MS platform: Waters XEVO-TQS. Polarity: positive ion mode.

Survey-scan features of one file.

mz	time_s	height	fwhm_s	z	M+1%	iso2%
549.135	47	1.3e8	22	-	-	-
549.071	47	1.3e8	22	-	-	-
549.007	47	1.3e8	22	-	-	-
548.943	47	1.3e8	22	-	-	-
548.879	47	1.3e8	22	-	-	-
548.815	47	1.3e8	22	-	-	-
473.794	47	1.3e8	19	-	-	-
473.858	47	1.3e8	19	-	-	-
473.922	47	1.3e8	19	-	-	-
473.986	47	1.3e8	19	-	-	-
474.050	47	1.3e8	19	-	-	-
550.352	47	1.3e8	22	-	-	-
550.287	47	1.3e8	13	-	-	-
550.224	47	1.3e8	13	-	-	-
550.160	47	1.3e8	22	-	-	-
550.031	47	1.3e8	13	-	-	-
549.968	47	1.3e8	22	-	-	-
549.839	47	1.3e8	13	-	-	-
549.775	47	1.3e8	22	-	-	-
549.711	47	1.3e8	22	-	-	-
549.647	47	1.3e8	22	-	-	-
549.583	47	1.3e8	22	-	-	-
549.519	47	1.3e8	22	-	-	-
549.455	47	1.3e8	25	-	-	-
549.391	47	1.3e8	22	-	-	-
549.327	47	1.3e8	22	-	-	-
549.263	47	1.3e8	22	-	-	-
472.578	47	1.3e8	19	-	-	-
549.199	47	1.3e8	22	-	-	-
474.178	47	1.3e8	19	-	-	-
474.242	47	1.3e8	19	-	-	-
474.306	47	1.3e8	19	-	-	-
474.370	47	1.3e8	19	-	-	-
474.434	47	1.3e8	19	-	-	-
474.498	47	1.3e8	16	-	-	-
550.480	47	1.3e8	13	-	-	-
610.009	57	1.3e8	13	-	-	-
609.945	57	1.3e8	13	-	-	-
609.881	57	1.3e8	13	-	-	-
609.817	57	1.3e8	13	-	-	-
609.753	57	1.3e8	13	-	-	-
609.689	57	1.3e8	13	-	-	-
609.625	57	1.3e8	13	-	-	-
610.073	57	1.3e8	13	-	-	-
610.329	57	1.3e8	13	-	-	-
610.265	57	1.3e8	13	-	-	-
610.201	57	1.3e8	13	-	-	-
610.137	57	1.3e8	13	-	-	-
684.066	57	1.3e8	13	-	-	-
683.810	57	1.3e8	13	-	-	-
609.561	57	1.3e8	13	-	-	-
684.002	57	1.3e8	13	-	-	-
610.393	57	1.3e8	13	-	-	-
683.938	57	1.3e8	16	-	-	-
684.195	57	1.3e8	13	-	-	-
683.874	57	1.3e8	13	-	-	-
683.746	57	1.3e8	13	-	-	-
683.618	57	1.2e8	13	-	-	-
611.033	57	1.2e8	16	-	-	-
609.497	57	1.2e8	16	-	-	-
684.258	57	1.2e8	16	-	-	-
610.777	57	1.1e8	16	-	-	-
610.585	57	1.1e8	16	-	-	-
684.322	57	1.1e8	13	-	-	-
684.514	57	1.0e8	16	-	-	-
684.387	57	1.0e8	16	-	-	-
758.891	57	9.9e7	19	-	-	-
684.450	57	9.7e7	16	-	-	-
684.579	57	9.3e7	16	-	-	-
758.827	57	8.8e7	19	-	-	-
758.763	57	8.6e7	22	-	-	-
685.923	57	8.5e7	16	-	-	-
683.490	57	8.3e7	16	-	-	-
685.155	57	8.1e7	35	-	-	-
685.987	57	7.3e7	16	-	-	-
686.051	57	7.2e7	16	-	-	-
683.426	57	7.2e7	16	-	-	-
685.859	57	7.2e7	16	-	-	-
686.115	57	7.1e7	16	-	-	-
759.659	57	7.0e7	22	-	-	-
758.699	57	6.9e7	22	-	-	-
686.179	57	6.6e7	16	-	-	-
759.915	57	6.3e7	22	-	-	-
759.979	57	6.2e7	19	-	-	-
759.723	57	6.2e7	19	-	-	-
759.787	57	6.2e7	19	-	-	-
758.635	57	6.1e7	19	-	-	-
759.851	57	6.0e7	19	-	-	-
760.171	57	6.0e7	22	-	-	-
686.243	57	6.0e7	19	-	-	-
760.043	57	5.8e7	22	-	-	-
760.235	57	5.6e7	22	-	-	-
760.107	57	5.6e7	19	-	-	-
832.434	57	5.5e7	19	-	-	-
832.370	57	5.4e7	16	-	-	-
760.363	57	5.3e7	25	-	-	-
760.299	57	5.2e7	22	-	-	-
832.626	57	5.1e7	19	-	-	-
832.946	57	4.8e7	22	-	-	-
832.690	57	4.7e7	19	-	-	-
832.818	57	4.7e7	19	-	-	-
833.074	57	4.6e7	16	-	-	-
832.754	57	4.5e7	19	-	-	-
833.394	57	4.5e7	28	-	-	-
833.010	57	4.4e7	38	-	-	-
832.882	57	4.3e7	16	-	-	-
833.138	57	4.1e7	41	-	-	-
690.915	60	1.3e8	16	-	-	-
690.979	60	1.3e8	16	-	-	-
690.787	60	1.3e8	16	-	-	-
689.699	60	1.3e8	16	-	-	-
690.851	60	1.3e8	16	-	-	-
691.619	60	1.3e8	16	-	-	-
691.555	60	1.3e8	16	-	-	-
691.491	60	1.3e8	19	-	-	-
691.427	60	1.3e8	19	-	-	-
691.363	60	1.3e8	13	-	-	-
691.299	60	1.3e8	16	-	-	-
691.235	60	1.3e8	13	-	-	-
691.171	60	1.3e8	19	-	-	-
691.107	60	1.3e8	16	-	-	-
691.043	60	1.3e8	16	-	-	-
689.635	60	1.3e8	16	-	-	-
712.230	60	1.2e8	16	-	-	-
759.147	60	1.1e8	16	-	-	-
712.294	60	1.1e8	16	-	-	-
759.019	60	1.1e8	22	-	-	-
759.211	60	1.1e8	16	-	-	-
758.955	60	1.1e8	16	-	-	-
759.339	60	1.1e8	16	-	-	-
759.083	60	1.0e8	19	-	-	-
759.275	60	1.0e8	22	-	-	-
759.467	60	9.4e7	16	-	-	-
759.403	60	9.4e7	19	-	-	-
759.531	60	9.0e7	25	-	-	-
514.313	63	1.3e8	380	-	-	-
514.377	63	1.3e8	380	-	-	-
514.442	63	1.3e8	380	-	-	-
514.506	63	1.3e8	376	-	-	-
514.569	63	1.3e8	373	-	-	-
514.634	63	1.3e8	361	-	-	-
514.250	63	1.3e8	376	-	-	-
513.929	63	1.3e8	79	-	-	-
513.993	63	1.3e8	215	-	-	-
514.057	63	1.3e8	215	-	-	-
514.121	63	1.3e8	215	-	-	-
514.185	63	1.3e8	376	-	-	-
458.047	63	1.3e8	215	-	-	-
458.111	63	1.3e8	215	-	-	-
458.239	63	1.3e8	215	-	-	-
458.303	63	1.3e8	215	-	-	-
458.367	63	1.3e8	215	-	-	-
458.431	63	1.3e8	215	-	-	-
458.559	63	1.3e8	215	-	-	-
458.495	63	1.3e8	215	-	-	-
486.340	63	1.3e8	76	-	-	-
486.276	63	1.3e8	76	-	-	-
458.687	63	1.3e8	79	-	-	-
457.855	63	1.3e8	76	-	-	-
486.468	63	1.3e8	76	-	-	-
486.148	63	1.3e8	76	-	-	-
458.751	63	1.3e8	76	-	-	-
486.020	63	1.2e8	76	-	-	-
486.596	63	1.2e8	76	-	-	-
486.084	63	1.2e8	76	-	-	-
513.865	63	1.2e8	76	-	-	-
458.815	63	1.1e8	73	-	-	-
485.956	63	1.1e8	76	-	-	-
485.892	63	9.7e7	76	-	-	-
459.199	63	9.6e7	73	-	-	-
459.327	63	9.4e7	73	-	-	-
459.263	63	9.3e7	73	-	-	-
459.391	63	9.3e7	73	-	-	-
457.791	63	9.2e7	73	-	-	-
459.455	63	9.0e7	73	-	-	-
515.018	63	8.9e7	73	-	-	-
459.135	63	8.9e7	73	-	-	-
458.879	63	8.8e7	73	-	-	-
459.071	63	8.8e7	73	-	-	-
459.519	63	8.5e7	73	-	-	-
458.943	63	8.4e7	73	-	-	-
459.647	63	6.7e7	73	-	-	-
487.045	63	5.6e7	76	-	-	-
487.173	63	5.6e7	76	-	-	-
459.711	63	5.3e7	73	-	-	-
487.109	63	5.1e7	76	-	-	-
457.919	66	1.3e8	79	-	-	-
361.706	66	1.3e8	212	-	-	-
361.770	66	1.1e8	79	-	-	-
361.834	66	8.7e7	76	-	-	-
513.801	66	7.7e7	73	-	-	-
362.346	66	7.5e7	177	-	-	-
361.962	66	7.1e7	76	-	-	-
362.090	66	6.8e7	177	-	-	-
362.410	66	6.7e7	177	-	-	-
362.282	66	6.6e7	215	-	-	-
362.026	66	6.4e7	206	-	-	-
487.557	66	5.0e7	73	-	-	-
362.602	66	4.8e7	206	-	-	-
240.266	66	3.3e7	174	-	-	-
